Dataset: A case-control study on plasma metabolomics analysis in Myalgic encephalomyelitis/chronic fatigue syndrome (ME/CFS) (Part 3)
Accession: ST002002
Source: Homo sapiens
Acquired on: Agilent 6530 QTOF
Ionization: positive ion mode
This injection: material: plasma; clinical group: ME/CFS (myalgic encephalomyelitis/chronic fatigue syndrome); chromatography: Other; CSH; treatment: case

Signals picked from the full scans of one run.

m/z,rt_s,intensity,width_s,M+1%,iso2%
1470.106,286,5.5e3,4,82,46
230.139,286,4.6e3,40,-,-
1017.837,286,4.5e3,7,75,-
258.098,286,4.2e3,11,-,-
1489.112,286,2.7e3,4,-,-
698.501,286,2.7e3,6,-,-
338.231,286,2.3e3,8,-,-
343.285,286,9.4e3,4,44,-
1428.121,286,5.2e3,4,95,61
726.057,286,3.8e3,5,-,-
352.249,287,3.9e3,12,-,-
1550.109,287,9.2e3,4,99,69
1573.106,287,3.7e3,2,105,70
381.286,287,3.4e3,3,-,-
1532.103,287,3.4e3,2,-,-
923.651,287,2.5e3,4,-,-
777.552,287,2.3e3,2,-,-
727.563,288,8.9e3,6,-,-
837.544,288,4.0e3,3,-,-
464.379,288,3.9e3,10,-,-
592.951,288,3.1e3,11,-,-
685.563,288,2.8e3,2,-,-
767.548,288,5.9e3,7,-,-
884.605,288,5.3e3,5,-,-
844.600,288,4.3e3,2,-,-
741.541,288,3.2e3,4,-,-
1637.039,288,3.0e3,2,-,-
480.394,288,3.0e3,18,-,-
906.595,289,6.8e3,5,-,-
246.240,289,2.5e3,17,-,-
594.518,289,2.3e3,4,-,-
830.439,289,5.5e3,3,-,-
801.647,289,2.3e3,3,-,-
886.511,290,1.0e4,4,-,-
1693.116,290,7.4e3,4,98,71
524.879,290,4.8e3,8,-,-
1515.106,290,4.5e3,3,-,-
258.102,290,3.3e3,7,-,-
1488.101,290,2.8e3,2,80,-
275.275,290,4.7e3,21,-,-
1617.147,290,3.6e3,4,-,-
698.559,290,3.4e3,6,-,-
1120.829,290,3.3e3,3,90,-
816.586,290,3.2e3,4,-,-
136.068,290,3.2e3,2,-,-
1576.121,290,2.7e3,6,112,92
925.503,290,2.7e3,4,-,-
162.124,290,2.6e3,5,-,-
689.557,290,2.3e3,7,-,-
716.566,291,9.6e3,4,47,-
188.055,291,9.0e3,86,-,-
933.442,291,6.6e3,5,61,64
520.885,291,6.4e3,26,-,-
717.569,291,5.3e3,5,-,-
750.559,291,4.2e3,38,-,-
1535.147,291,3.8e3,5,136,-
242.122,291,3.7e3,11,-,-
1638.126,291,3.6e3,4,130,75
715.568,291,3.0e3,4,-,-
138.906,291,2.8e3,5,-,-
393.288,291,2.3e3,4,-,-
300.146,291,8.6e3,30,-,-
738.547,291,5.7e3,3,-,-
836.575,291,3.7e3,4,-,-
426.204,291,3.6e3,4,-,-
615.410,291,2.9e3,9,-,-
237.170,291,2.6e3,5,-,-
404.388,292,8.4e3,4,-,-
386.376,292,7.4e3,5,-,-
661.527,292,7.2e3,4,-,-
338.340,292,4.9e3,4,-,-
913.549,292,3.9e3,5,-,-
219.207,292,2.9e3,13,-,-
930.602,292,2.7e3,4,-,-
151.093,292,2.5e3,5,-,-
242.221,292,2.4e3,4,-,-
323.193,292,2.4e3,2,-,-
790.575,292,1.0e4,5,49,-
662.520,292,4.4e3,5,-,-
718.550,292,4.4e3,5,-,-
239.150,292,3.1e3,18,-,-
236.167,293,1.1e4,8,-,-
885.546,293,9.7e3,3,-,-
653.550,293,7.5e3,5,58,-
740.551,293,6.7e3,6,51,-
854.559,293,3.8e3,5,81,-
453.228,293,3.5e3,9,-,-
779.576,293,3.3e3,7,-,-
283.262,293,3.0e3,21,-,-
302.148,293,2.8e3,3,-,-
1210.806,293,1.0e4,3,75,39
417.369,293,9.8e3,4,29,-
854.457,293,6.4e3,4,57,79
464.387,293,5.0e3,6,-,-
272.261,293,3.5e3,8,-,-
178.117,293,3.1e3,5,-,-
415.351,293,2.8e3,2,-,-
218.122,293,2.7e3,12,-,-
742.573,293,2.7e3,4,-,-
880.589,294,7.4e3,4,57,-
857.428,294,5.9e3,2,-,-
865.573,294,4.8e3,2,-,-
859.426,294,4.1e3,2,-,-
902.572,294,3.9e3,3,-,-
753.568,294,2.8e3,6,-,-
907.515,294,2.7e3,3,-,-
367.267,294,6.9e3,14,-,-
503.467,294,4.8e3,3,-,-
228.107,294,3.6e3,5,-,-
606.972,294,3.5e3,33,-,-
826.598,294,3.5e3,6,-,-
240.227,295,6.1e3,12,-,-
429.372,295,3.4e3,15,-,-
178.122,295,4.9e3,6,-,-
812.502,295,4.7e3,4,56,-
258.098,295,4.2e3,3,-,-
566.943,295,3.8e3,14,-,-
435.323,295,3.7e3,12,-,-
151.097,295,3.4e3,8,-,-
909.437,295,2.7e3,6,-,-
323.198,295,2.4e3,2,-,-
1464.096,296,1.0e4,3,94,50
303.307,296,6.6e3,131,-,-
413.264,296,4.0e3,9,-,-
779.567,296,3.8e3,3,-,-
550.416,296,3.2e3,4,-,-
1284.370,296,2.8e3,5,-,-
480.400,296,2.4e3,8,-,-
1096.829,296,3.5e3,5,92,-
352.247,296,3.3e3,11,-,-
1286.376,296,3.0e3,6,61,-
390.283,296,2.3e3,29,-,-
1536.092,297,6.9e3,3,93,78
195.124,297,5.0e3,4,-,-
899.661,297,3.9e3,6,-,-
1639.994,297,3.7e3,3,-,-
1511.148,297,3.5e3,5,102,-
606.976,297,3.4e3,9,-,-
144.982,297,2.5e3,32,-,-
136.067,297,2.3e3,7,-,-
1688.998,297,9.5e3,5,101,108
1578.093,297,8.4e3,3,107,-
1614.137,297,8.0e3,6,100,-
1552.122,297,6.3e3,5,87,-
780.049,297,4.9e3,2,-,-
1574.138,297,3.6e3,6,-,-
920.467,297,3.2e3,5,92,-
800.583,297,3.0e3,5,-,-
518.885,297,2.7e3,6,-,-
1253.286,297,2.3e3,3,106,-
805.052,298,1.1e4,4,-,-
1575.135,298,6.9e3,4,121,65
1586.611,298,5.2e3,3,60,-
922.472,298,4.3e3,3,-,-
1170.823,298,3.7e3,3,-,-
1546.088,298,3.2e3,4,79,-
1304.439,298,3.1e3,5,93,-
937.673,298,2.6e3,4,-,-
308.211,298,2.3e3,5,-,-
1575.612,298,5.4e3,3,155,-
1645.084,298,5.2e3,3,72,-
166.101,298,3.2e3,7,-,-
1490.132,298,3.2e3,3,-,-
1224.803,298,3.0e3,4,126,-
1195.330,299,8.3e3,4,147,-
1487.150,299,6.8e3,4,85,49
521.891,299,2.8e3,13,-,-
281.163,299,2.6e3,5,-,-
900.665,299,2.3e3,5,-,-
1654.112,299,9.0e3,4,96,50
1613.126,299,6.4e3,5,-,-
865.512,299,3.7e3,3,-,-
1588.622,299,3.6e3,5,84,-
797.590,299,3.4e3,3,-,-
1599.615,299,3.2e3,3,-,-
1208.334,299,2.7e3,2,155,-
205.187,299,2.5e3,5,-,-
464.382,300,3.0e3,4,-,-
888.523,300,4.7e3,6,78,-
727.569,300,3.8e3,6,61,-
1602.141,300,3.0e3,3,-,-
413.269,300,3.0e3,4,-,-
1612.127,301,6.8e3,4,-,-
195.122,301,6.7e3,45,-,-
793.060,301,4.7e3,6,-,-
350.264,301,4.0e3,4,-,-
535.911,301,3.9e3,27,-,-
867.628,301,3.2e3,4,-,-
866.631,301,3.1e3,3,-,-
1603.112,301,2.8e3,5,-,-
1657.106,301,2.6e3,5,63,-
1183.331,301,2.5e3,4,142,-
821.586,301,8.7e3,10,-,-
1665.006,301,4.6e3,3,81,101
255.232,301,4.1e3,10,-,-
793.047,301,3.9e3,5,-,-
508.867,301,2.9e3,22,-,-
924.006,301,2.6e3,5,-,-
1572.126,301,2.6e3,4,-,-
1577.614,301,2.4e3,7,-,-
